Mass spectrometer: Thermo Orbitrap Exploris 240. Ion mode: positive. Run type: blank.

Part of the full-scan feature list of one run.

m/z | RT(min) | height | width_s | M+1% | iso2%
132.102 | 13.41 | 2.4e5 | 69 | - | -
134.118 | 13.49 | 2.3e5 | 350 | - | -
140.002 | 13.49 | 1.7e5 | 77 | - | -
128.954 | 13.55 | 1.0e6 | 12 | - | -
146.165 | 13.60 | 1.6e5 | 42 | 5 | -
168.946 | 13.63 | 4.7e5 | 30 | - | -
122.081 | 13.63 | 2.5e5 | 104 | - | -
144.928 | 13.63 | 2.1e5 | 38 | - | -
128.954 | 13.66 | 1.1e6 | 18 | 1 | -
234.918 | 13.66 | 4.0e5 | 30 | 2 | -
119.126 | 13.69 | 2.1e6 | 10 | - | -
234.170 | 13.74 | 1.9e5 | 55 | 9 | -
223.045 | 13.82 | 1.2e5 | 121 | - | -
206.139 | 13.88 | 2.6e5 | 48 | 7 | -
164.930 | 13.91 | 2.5e5 | 86 | - | -
220.925 | 13.91 | 1.7e5 | 119 | - | -
142.948 | 13.94 | 3.4e5 | 8 | - | -
147.076 | 13.96 | 1.2e5 | 27 | - | -
262.907 | 13.99 | 1.8e5 | 117 | - | -
195.123 | 14.09 | 5.0e5 | 9 | - | -
202.078 | 14.12 | 9.4e5 | 20 | - | -
162.130 | 14.30 | 2.7e5 | 106 | - | -
288.253 | 14.30 | 1.4e5 | 151 | - | -
202.078 | 14.40 | 9.4e5 | 14 | - | -
119.126 | 14.51 | 1.8e6 | 6 | - | -
142.948 | 14.56 | 3.2e5 | 18 | - | -
202.078 | 14.64 | 9.4e5 | 16 | - | -
142.948 | 14.83 | 3.2e5 | 16 | - | -
171.149 | 14.91 | 3.8e5 | 103 | - | -
202.078 | 14.93 | 9.3e5 | 18 | 17 | -
202.078 | 15.15 | 9.4e5 | 28 | 17 | -
142.948 | 15.18 | 3.1e5 | 28 | - | -
203.081 | 15.37 | 1.6e5 | 18 | - | -
239.149 | 15.75 | 2.2e5 | 104 | - | -
202.078 | 15.86 | 9.5e5 | 22 | 18 | -
195.123 | 15.91 | 5.1e5 | 82 | - | -
176.962 | 16.01 | 1.9e5 | 45 | - | -
202.078 | 16.21 | 9.5e5 | 14 | - | -
240.925 | 16.26 | 1.5e5 | 160 | - | -
119.126 | 16.31 | 2.2e6 | 38 | - | -
171.149 | 16.31 | 4.0e5 | 34 | - | -
142.948 | 16.42 | 2.9e5 | 53 | - | -
164.930 | 16.44 | 1.3e5 | 23 | - | -
171.149 | 16.50 | 3.3e5 | 11 | - | -
119.126 | 16.52 | 1.9e6 | 6 | - | -
198.944 | 16.58 | 1.5e5 | 171 | - | -
171.149 | 16.63 | 3.0e5 | 6 | - | -
176.962 | 16.63 | 2.9e5 | 6 | - | -
119.126 | 16.66 | 2.3e6 | 44 | - | -
132.102 | 16.66 | 2.7e5 | 315 | - | -
171.149 | 16.71 | 2.8e5 | 60 | - | -
200.998 | 16.84 | 2.0e5 | 38 | 2 | 2
254.939 | 16.86 | 1.3e5 | 31 | - | -
176.962 | 16.89 | 4.1e5 | 28 | - | -
203.082 | 16.99 | 1.7e5 | 8 | - | -
142.948 | 17.32 | 1.8e5 | 15 | - | -
142.948 | 17.49 | 2.0e5 | 24 | - | -
220.925 | 17.49 | 1.2e5 | 126 | - | -
119.126 | 17.60 | 1.9e6 | 15 | - | -
119.126 | 17.91 | 1.8e6 | 8 | - | -
119.126 | 17.97 | 2.0e6 | 17 | - | -
171.149 | 17.97 | 2.5e5 | 43 | - | -
119.126 | 18.31 | 1.9e6 | 10 | - | -
171.149 | 18.49 | 2.5e5 | 49 | - | -
195.123 | 18.52 | 2.7e5 | 35 | - | -
119.126 | 18.69 | 1.8e6 | 21 | - | -
226.123 | 18.92 | 1.2e5 | 351 | - | -
176.962 | 19.04 | 2.2e5 | 42 | - | -
195.123 | 19.04 | 1.9e5 | 28 | - | -
176.962 | 19.16 | 2.2e5 | 7 | - | -
119.126 | 19.19 | 1.7e6 | 32 | - | -
171.149 | 19.27 | 2.0e5 | 14 | - | -
226.123 | 19.39 | 1.3e5 | 21 | - | -
